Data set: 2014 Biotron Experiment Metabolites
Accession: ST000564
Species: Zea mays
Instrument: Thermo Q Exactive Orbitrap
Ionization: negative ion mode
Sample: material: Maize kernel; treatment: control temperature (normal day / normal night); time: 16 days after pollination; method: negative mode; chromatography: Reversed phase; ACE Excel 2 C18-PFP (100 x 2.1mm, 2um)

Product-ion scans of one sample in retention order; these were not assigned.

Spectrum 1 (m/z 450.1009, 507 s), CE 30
# m/z (Th)  norm. int.
237.093  9
144.859  7
112.986  100
89.965  8
68.995  9

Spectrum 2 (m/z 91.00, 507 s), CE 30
# m/z (Th)  norm. int.
79.427  92
76.634  98
55.981  100

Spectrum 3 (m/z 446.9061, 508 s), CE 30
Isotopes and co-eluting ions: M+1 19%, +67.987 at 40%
# m/z (Th)  norm. int.
174.956  100
146.961  6

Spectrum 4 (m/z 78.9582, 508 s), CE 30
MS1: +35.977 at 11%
# m/z (Th)  norm. int.
78.959  100
58.217  2
56.997  2

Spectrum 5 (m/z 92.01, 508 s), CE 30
# m/z (Th)  norm. int.
87.664  21
82.018  21
65.014  100

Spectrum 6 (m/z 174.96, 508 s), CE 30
# m/z (Th)  norm. int.
174.956  9
146.961  100
118.966  11

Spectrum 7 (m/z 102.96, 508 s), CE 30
# m/z (Th)  norm. int.
74.961  100
74.069  22
59.013  91

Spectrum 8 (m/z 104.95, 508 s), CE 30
# m/z (Th)  norm. int.
53.050  82
51.599  100

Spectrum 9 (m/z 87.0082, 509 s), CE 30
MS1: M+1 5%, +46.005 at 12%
# m/z (Th)  norm. int.
87.008  100
63.005  3
59.058  3
59.018  4

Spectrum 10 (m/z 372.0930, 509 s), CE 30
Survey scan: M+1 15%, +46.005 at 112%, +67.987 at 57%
# m/z (Th)  norm. int.
174.956  74
164.035  56
149.012  100

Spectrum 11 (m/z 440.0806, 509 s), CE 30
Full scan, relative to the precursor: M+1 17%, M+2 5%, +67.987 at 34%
# m/z (Th)  norm. int.
304.914  15
192.030  7
174.956  80
164.035  100
149.012  73
148.040  9
139.001  6
127.001  20
113.024  4
59.013  6

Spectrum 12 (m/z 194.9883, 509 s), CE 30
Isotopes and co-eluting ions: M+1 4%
# m/z (Th)  norm. int.
130.992  100
126.979  35
96.969  13
92.928  7
82.989  11

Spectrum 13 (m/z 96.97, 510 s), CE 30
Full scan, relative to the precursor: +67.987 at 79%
# m/z (Th)  norm. int.
96.969  20
78.958  100

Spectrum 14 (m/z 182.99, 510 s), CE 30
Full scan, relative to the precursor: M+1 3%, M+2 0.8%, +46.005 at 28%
# m/z (Th)  norm. int.
112.985  100
68.995  27

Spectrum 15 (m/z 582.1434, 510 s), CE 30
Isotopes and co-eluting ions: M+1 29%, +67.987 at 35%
# m/z (Th)  norm. int.
174.956  15
112.985  100

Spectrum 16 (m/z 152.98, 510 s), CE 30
# m/z (Th)  norm. int.
152.978  21
108.989  100
64.998  15

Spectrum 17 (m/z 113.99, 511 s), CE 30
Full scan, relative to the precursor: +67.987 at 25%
# m/z (Th)  norm. int.
84.990  5
68.995  100

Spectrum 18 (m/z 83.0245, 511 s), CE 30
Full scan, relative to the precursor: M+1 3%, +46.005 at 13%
# m/z (Th)  norm. int.
83.025  100
68.298  2
54.277  2
53.426  2

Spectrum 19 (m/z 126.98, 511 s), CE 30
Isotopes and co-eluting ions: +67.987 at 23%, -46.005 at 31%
# m/z (Th)  norm. int.
126.980  14
82.989  100

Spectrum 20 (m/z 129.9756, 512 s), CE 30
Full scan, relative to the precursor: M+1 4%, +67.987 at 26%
# m/z (Th)  norm. int.
102.989  12
87.044  4
85.029  4
84.985  18
61.988  100

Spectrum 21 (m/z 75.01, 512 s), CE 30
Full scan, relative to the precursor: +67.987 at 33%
# m/z (Th)  norm. int.
75.008  100
72.992  6
66.377  1
63.640  1
60.126  1
57.373  1

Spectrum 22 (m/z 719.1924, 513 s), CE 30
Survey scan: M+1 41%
# m/z (Th)  norm. int.
350.088  12
308.079  6
290.068  6
248.056  26
206.045  100
188.036  13
162.056  14

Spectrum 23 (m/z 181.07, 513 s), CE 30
# m/z (Th)  norm. int.
181.072  8
136.984  47
112.986  100
92.993  9
92.920  6
86.986  12
68.995  9

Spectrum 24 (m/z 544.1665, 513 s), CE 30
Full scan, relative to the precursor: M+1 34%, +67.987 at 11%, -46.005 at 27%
# m/z (Th)  norm. int.
526.878  25
341.109  38
174.056  100
161.046  26
143.035  26
130.067  30
113.024  59
89.024  53
71.013  34
59.013  33

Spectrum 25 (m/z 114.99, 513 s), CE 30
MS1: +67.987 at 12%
# m/z (Th)  norm. int.
102.988  25
100.967  13
71.013  12
69.998  61
68.995  100

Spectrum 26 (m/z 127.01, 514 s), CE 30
# m/z (Th)  norm. int.
98.984  5
82.989  100

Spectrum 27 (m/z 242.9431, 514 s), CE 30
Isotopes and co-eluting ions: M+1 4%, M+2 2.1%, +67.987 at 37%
# m/z (Th)  norm. int.
174.956  100
146.961  76

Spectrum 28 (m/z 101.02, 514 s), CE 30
# m/z (Th)  norm. int.
86.997  53
73.029  68
63.932  52
57.034  100

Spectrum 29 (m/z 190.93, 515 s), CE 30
# m/z (Th)  norm. int.
172.040  5
147.065  16
146.061  100
144.045  18
102.948  11

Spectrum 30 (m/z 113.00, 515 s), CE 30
# m/z (Th)  norm. int.
84.990  4
68.995  100

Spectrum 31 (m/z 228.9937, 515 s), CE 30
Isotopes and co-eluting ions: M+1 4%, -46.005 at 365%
# m/z (Th)  norm. int.
182.989  37
160.976  4
132.992  5
132.981  4
112.985  100
68.995  9

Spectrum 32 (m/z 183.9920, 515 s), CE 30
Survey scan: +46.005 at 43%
# m/z (Th)  norm. int.
116.929  6
113.989  5
112.985  100
68.995  29

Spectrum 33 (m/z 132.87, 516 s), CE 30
# m/z (Th)  norm. int.
132.868  100
115.004  8
112.985  1
96.969  3
72.992  1
71.013  4
68.995  2

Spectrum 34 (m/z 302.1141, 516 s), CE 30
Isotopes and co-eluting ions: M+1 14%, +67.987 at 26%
# m/z (Th)  norm. int.
166.924  12
156.046  8
145.062  100
127.052  12

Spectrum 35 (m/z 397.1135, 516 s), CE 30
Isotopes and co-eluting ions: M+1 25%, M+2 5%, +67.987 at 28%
# m/z (Th)  norm. int.
223.061  19
174.049  7
173.046  100
164.048  9
155.035  6
93.034  9

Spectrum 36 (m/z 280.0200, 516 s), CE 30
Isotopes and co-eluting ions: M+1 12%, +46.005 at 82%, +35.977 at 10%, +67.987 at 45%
# m/z (Th)  norm. int.
213.036  6
212.033  100
144.045  6

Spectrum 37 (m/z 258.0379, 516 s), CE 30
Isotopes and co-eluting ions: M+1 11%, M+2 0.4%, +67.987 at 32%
# m/z (Th)  norm. int.
191.054  6
190.050  100
146.939  18
146.061  66
144.045  30
102.948  9

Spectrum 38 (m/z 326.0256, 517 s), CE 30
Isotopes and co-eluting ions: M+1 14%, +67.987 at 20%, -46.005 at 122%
# m/z (Th)  norm. int.
280.021  17
213.036  7
212.033  100
190.928  5
190.051  43
146.939  31
146.061  5
144.046  4
112.986  5
102.948  13

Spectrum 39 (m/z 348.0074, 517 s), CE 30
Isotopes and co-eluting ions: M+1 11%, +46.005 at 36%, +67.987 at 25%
# m/z (Th)  norm. int.
280.020  19
213.036  5
212.033  100

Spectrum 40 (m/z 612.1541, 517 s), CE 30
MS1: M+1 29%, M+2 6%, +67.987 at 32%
# m/z (Th)  norm. int.
341.111  12
112.986  100
68.995  11

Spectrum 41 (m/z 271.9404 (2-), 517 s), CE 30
# m/z (Th)  norm. int.
499.074  9
415.917  10
342.825  11
256.874  18
204.903  9
202.962  9
158.951  11
111.020  79
92.109  13
78.958  100

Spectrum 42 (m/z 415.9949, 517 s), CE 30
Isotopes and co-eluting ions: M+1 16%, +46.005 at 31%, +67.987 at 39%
# m/z (Th)  norm. int.
286.295  7
280.020  100
278.913  8
242.012  7
212.033  84
166.084  6
51.004  6

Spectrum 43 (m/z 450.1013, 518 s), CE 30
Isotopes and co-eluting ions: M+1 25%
# m/z (Th)  norm. int.
112.986  100
68.995  25

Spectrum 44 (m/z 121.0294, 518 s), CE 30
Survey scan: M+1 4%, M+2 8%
# m/z (Th)  norm. int.
121.030  100
85.066  3

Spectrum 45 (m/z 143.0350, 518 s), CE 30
# m/z (Th)  norm. int.
98.906  8
96.969  100
78.959  31
75.008  41
71.013  4

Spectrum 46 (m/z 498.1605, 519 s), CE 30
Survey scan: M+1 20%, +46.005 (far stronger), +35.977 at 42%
# m/z (Th)  norm. int.
216.067  100
174.957  52
174.056  81
144.987  51
113.025  52
91.022  48
89.024  71
59.013  87

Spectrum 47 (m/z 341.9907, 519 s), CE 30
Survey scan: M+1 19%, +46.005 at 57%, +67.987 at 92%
# m/z (Th)  norm. int.
313.265  6
274.004  100
252.208  6
240.037  7
229.017  8
172.221  5
73.923  5

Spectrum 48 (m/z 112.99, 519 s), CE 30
# m/z (Th)  norm. int.
84.990  5
68.995  100

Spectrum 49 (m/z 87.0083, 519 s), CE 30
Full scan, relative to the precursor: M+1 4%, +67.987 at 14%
# m/z (Th)  norm. int.
87.008  100
62.710  4
58.738  4
56.867  3
56.058  4

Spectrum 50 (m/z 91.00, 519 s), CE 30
# m/z (Th)  norm. int.
83.134  100
77.804  96
76.974  93
75.882  98

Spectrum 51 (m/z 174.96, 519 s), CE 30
# m/z (Th)  norm. int.
174.956  9
146.961  100
118.966  11

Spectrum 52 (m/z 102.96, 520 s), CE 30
# m/z (Th)  norm. int.
102.959  26
92.105  25
74.990  21
74.961  100
59.013  98

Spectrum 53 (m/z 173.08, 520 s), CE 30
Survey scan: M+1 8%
# m/z (Th)  norm. int.
173.082  82
144.942  6
129.092  5
128.947  9
116.947  8
112.085  6
111.082  100
100.952  5

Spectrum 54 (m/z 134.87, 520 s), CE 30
# m/z (Th)  norm. int.
90.924  94
84.083  100

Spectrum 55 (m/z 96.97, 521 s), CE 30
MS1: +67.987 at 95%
# m/z (Th)  norm. int.
96.969  20
78.958  100

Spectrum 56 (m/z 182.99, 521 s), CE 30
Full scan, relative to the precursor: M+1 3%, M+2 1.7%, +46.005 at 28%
# m/z (Th)  norm. int.
112.985  100
68.995  27

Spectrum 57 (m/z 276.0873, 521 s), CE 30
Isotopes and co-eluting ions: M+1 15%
# m/z (Th)  norm. int.
188.071  44
156.046  100
74.022  21
68.995  27
61.028  20

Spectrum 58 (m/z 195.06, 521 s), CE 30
# m/z (Th)  norm. int.
195.064  100
169.085  9
167.070  9
130.993  53
127.076  4
126.979  16
96.969  3
92.929  2
82.989  3

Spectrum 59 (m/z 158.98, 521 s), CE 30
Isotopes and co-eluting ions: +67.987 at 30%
# m/z (Th)  norm. int.
158.978  4
131.984  13
130.983  100
115.077  6
102.988  26

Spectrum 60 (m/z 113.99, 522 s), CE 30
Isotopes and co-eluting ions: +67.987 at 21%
# m/z (Th)  norm. int.
84.990  7
68.995  100
